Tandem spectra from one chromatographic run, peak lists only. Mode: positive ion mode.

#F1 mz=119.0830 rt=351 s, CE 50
58.0650/37 | 59.0685/46 | 59.0729/69 | 60.0762/100

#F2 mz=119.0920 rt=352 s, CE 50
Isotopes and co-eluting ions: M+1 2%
58.0650/4 | 59.0685/6 | 59.0729/9 | 60.0704/2 | 60.0762/13 | 119.0897/100

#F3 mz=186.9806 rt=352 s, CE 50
86.0500/45 | 88.0279/41 | 118.9676/51 | 119.9755/100 | 127.0945/51

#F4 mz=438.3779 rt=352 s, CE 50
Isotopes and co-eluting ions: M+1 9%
62.2069/83 | 65.3048/92 | 66.0125/68 | 98.3458/94 | 221.5753/90 | 244.3634/90 | 325.3073/91 | 388.6940/100

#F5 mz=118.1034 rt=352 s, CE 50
58.0650/46 | 59.0729/100

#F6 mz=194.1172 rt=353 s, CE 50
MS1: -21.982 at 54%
45.0334/100 | 54.0022/12 | 89.0596/40 | 162.8379/14

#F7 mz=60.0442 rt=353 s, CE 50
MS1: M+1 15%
42.0338/2 | 43.0178/38 | 43.9086/1 | 60.0443/100

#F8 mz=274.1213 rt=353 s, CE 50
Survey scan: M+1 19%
66.8011/85 | 67.3925/92 | 79.5720/85 | 130.3339/84 | 139.0325/100 | 189.4908/80

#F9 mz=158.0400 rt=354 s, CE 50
40.9613/100 | 75.1539/16 | 158.0403/27

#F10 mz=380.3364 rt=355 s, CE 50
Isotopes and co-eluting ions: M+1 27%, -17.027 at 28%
59.0547/87 | 179.9841/91 | 186.8493/100 | 261.0748/94

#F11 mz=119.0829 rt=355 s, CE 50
58.0651/35 | 59.0685/48 | 59.0729/73 | 60.0762/100

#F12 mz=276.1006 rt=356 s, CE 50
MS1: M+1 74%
55.7959/50 | 95.0612/48 | 200.0846/100

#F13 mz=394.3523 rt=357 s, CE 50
51.1983/82 | 56.6346/86 | 60.5682/100 | 214.8027/84 | 228.4255/93 | 291.3912/82 | 364.5047/88

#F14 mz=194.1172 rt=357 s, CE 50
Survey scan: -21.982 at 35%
45.0335/100 | 46.0119/14 | 89.0596/25 | 136.0476/26

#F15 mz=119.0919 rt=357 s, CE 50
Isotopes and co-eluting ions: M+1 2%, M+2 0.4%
58.0650/4 | 59.0685/6 | 59.0729/9 | 60.0705/2 | 60.0762/12 | 119.0897/100

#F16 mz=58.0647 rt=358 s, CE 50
42.0160/2 | 42.0337/5 | 43.0178/100 | 49.5939/2 | 50.9270/2

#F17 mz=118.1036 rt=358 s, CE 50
58.0650/46 | 59.0729/100

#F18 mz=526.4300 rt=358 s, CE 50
84.5994/100 | 86.7874/99 | 89.0596/87 | 103.4966/100 | 235.2369/95 | 329.5569/91

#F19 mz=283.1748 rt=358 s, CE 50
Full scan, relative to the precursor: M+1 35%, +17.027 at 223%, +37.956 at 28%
89.0595/100 | 117.4738/52 | 218.7241/56

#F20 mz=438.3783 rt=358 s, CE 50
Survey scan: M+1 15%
73.2449/84 | 89.0599/100 | 109.5952/74 | 121.6373/82 | 198.6412/81 | 225.0626/82

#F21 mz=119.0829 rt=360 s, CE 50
58.0651/33 | 59.0685/43 | 59.0729/69 | 60.0762/100

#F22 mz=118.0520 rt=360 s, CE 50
58.0650/44 | 59.0729/100

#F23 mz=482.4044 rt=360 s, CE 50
89.0597/80 | 133.0858/100 | 328.2754/62 | 390.1442/76

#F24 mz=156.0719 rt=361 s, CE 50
47.0390/15 | 60.0565/100 | 63.0173/83 | 74.0964/61 | 91.0402/16 | 109.0634/60 | 112.0524/36 | 130.0630/44 | 138.0487/33

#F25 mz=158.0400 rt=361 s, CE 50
40.9613/100 | 49.1949/26 | 60.1671/23 | 70.7276/21 | 126.5240/26 | 148.9853/27 | 158.0397/31

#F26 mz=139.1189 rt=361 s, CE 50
59.0611/7 | 92.1101/65 | 121.0398/11 | 139.1228/100

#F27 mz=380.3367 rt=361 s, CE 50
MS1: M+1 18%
56.2225/92 | 59.4316/100

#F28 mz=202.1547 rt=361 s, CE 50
50.5123/70 | 54.0445/74 | 55.5312/67 | 69.4661/71 | 80.3381/65 | 110.1731/77 | 144.1017/100

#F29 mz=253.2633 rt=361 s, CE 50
66.9946/22 | 107.1049/20 | 246.1705/19 | 253.2638/100

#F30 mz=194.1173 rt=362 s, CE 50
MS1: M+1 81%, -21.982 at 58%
58.0652/28 | 64.0271/7 | 107.0492/19 | 135.0441/100 | 194.1172/63

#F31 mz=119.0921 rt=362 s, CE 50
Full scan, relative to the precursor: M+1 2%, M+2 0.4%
58.0650/4 | 59.0685/6 | 59.0729/10 | 60.0704/2 | 60.0762/13 | 119.0897/100

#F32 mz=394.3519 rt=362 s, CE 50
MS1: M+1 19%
52.9833/86 | 60.0021/83 | 73.7702/82 | 82.4875/86 | 100.5027/87 | 115.7713/100 | 145.9895/87 | 193.2797/100

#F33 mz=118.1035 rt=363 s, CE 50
58.0650/45 | 59.0729/100

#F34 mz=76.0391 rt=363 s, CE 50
74.5964/53 | 76.0395/85 | 76.0757/100

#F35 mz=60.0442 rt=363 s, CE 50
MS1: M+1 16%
42.0337/2 | 43.0178/41 | 60.0443/100

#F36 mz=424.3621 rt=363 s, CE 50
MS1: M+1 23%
72.6872/82 | 126.9782/100

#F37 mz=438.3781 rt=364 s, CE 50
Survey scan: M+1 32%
89.0597/98 | 144.0253/96 | 298.3514/89 | 318.7870/100

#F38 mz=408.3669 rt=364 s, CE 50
157.8402/95 | 194.6212/100 | 307.5577/94

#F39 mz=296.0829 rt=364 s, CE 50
56.3522/91 | 78.9253/100 | 98.3503/95 | 108.3090/100 | 132.5873/87 | 179.0049/99 | 236.5792/93

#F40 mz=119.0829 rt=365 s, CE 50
58.0650/35 | 59.0685/45 | 59.0729/71 | 60.0762/100

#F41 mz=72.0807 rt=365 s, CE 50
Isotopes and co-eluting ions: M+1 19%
41.0190/13 | 48.3910/13 | 55.0541/33 | 60.4031/13 | 72.0806/100

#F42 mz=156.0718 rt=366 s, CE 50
60.0565/100 | 63.0172/58 | 74.0963/12 | 77.0274/7 | 78.0671/6 | 91.0396/9 | 107.0650/15 | 109.0632/62 | 138.0484/37 | 156.0729/9

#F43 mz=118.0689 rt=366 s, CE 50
58.0650/44 | 59.0728/100

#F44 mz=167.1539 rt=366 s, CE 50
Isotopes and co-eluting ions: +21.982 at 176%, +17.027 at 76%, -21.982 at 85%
48.2273/40 | 48.6102/38 | 50.4174/40 | 58.7713/36 | 60.6230/48 | 67.2271/39 | 84.9598/66 | 138.7362/42 | 143.5785/46 | 167.1547/100

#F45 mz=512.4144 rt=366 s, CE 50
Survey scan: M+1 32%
59.6312/88 | 106.0750/100 | 119.9081/97 | 136.3224/88

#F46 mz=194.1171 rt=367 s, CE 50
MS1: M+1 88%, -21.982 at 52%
58.0652/32 | 64.9207/8 | 107.0492/28 | 135.0440/100 | 194.1172/56

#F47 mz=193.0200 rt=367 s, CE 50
52.2459/19 | 55.5567/21 | 59.1978/23 | 75.8312/21 | 100.5925/21 | 113.3848/19 | 119.9917/29 | 127.9901/18 | 193.0197/100

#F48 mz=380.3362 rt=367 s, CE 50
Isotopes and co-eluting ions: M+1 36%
58.6326/77 | 59.6752/83 | 64.9707/84 | 73.4815/76 | 81.7345/85 | 93.8209/78 | 103.8904/90 | 128.3949/69 | 195.1068/100

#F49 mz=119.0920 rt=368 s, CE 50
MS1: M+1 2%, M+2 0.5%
58.0650/5 | 59.0685/6 | 59.0729/9 | 60.0762/12 | 119.0897/100

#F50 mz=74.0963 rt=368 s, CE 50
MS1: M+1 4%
70.4115/100

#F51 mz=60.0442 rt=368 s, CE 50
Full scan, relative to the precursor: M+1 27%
42.0338/2 | 43.0178/35 | 43.0291/6 | 43.9137/1 | 60.0443/100

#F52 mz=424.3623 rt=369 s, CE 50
83.8863/100 | 155.1804/80 | 198.0746/84 | 269.2664/88 | 374.9931/85

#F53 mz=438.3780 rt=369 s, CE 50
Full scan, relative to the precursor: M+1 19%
65.4950/100 | 76.8623/90 | 130.4277/85 | 180.1579/85 | 200.4461/98

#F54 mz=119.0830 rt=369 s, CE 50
58.0650/36 | 59.0685/51 | 59.0729/78 | 60.0762/100

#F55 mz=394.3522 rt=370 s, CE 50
189.4132/100 | 256.9264/98 | 281.6494/97

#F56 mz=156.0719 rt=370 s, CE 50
60.0565/100 | 63.0173/64 | 77.0273/6 | 78.0673/6 | 89.0545/3 | 91.0395/10 | 107.0653/11 | 109.0631/54 | 138.0484/29 | 156.0723/8

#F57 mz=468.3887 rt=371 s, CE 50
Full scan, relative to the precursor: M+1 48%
89.0597/100 | 439.6422/51

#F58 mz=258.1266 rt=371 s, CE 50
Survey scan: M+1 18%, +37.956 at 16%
50.1261/31 | 53.9105/28 | 72.6126/33 | 99.2168/40 | 126.0251/57 | 141.0480/100

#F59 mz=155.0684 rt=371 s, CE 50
59.0532/68 | 59.0595/74 | 60.0568/60 | 63.0176/100 | 95.0986/65 | 108.0598/85 | 137.0456/63 | 153.1649/48

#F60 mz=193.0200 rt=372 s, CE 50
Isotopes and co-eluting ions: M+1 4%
72.9221/7 | 104.9681/8 | 119.9916/22 | 127.0980/8 | 193.0201/100

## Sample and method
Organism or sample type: Homo sapiens (uninfected)
Mass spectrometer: Thermo Orbitrap Exploris 240
Treatment: vehicle (DMSO)
Health: uninfected
Material: red blood cells
Time: 12 h
Sample: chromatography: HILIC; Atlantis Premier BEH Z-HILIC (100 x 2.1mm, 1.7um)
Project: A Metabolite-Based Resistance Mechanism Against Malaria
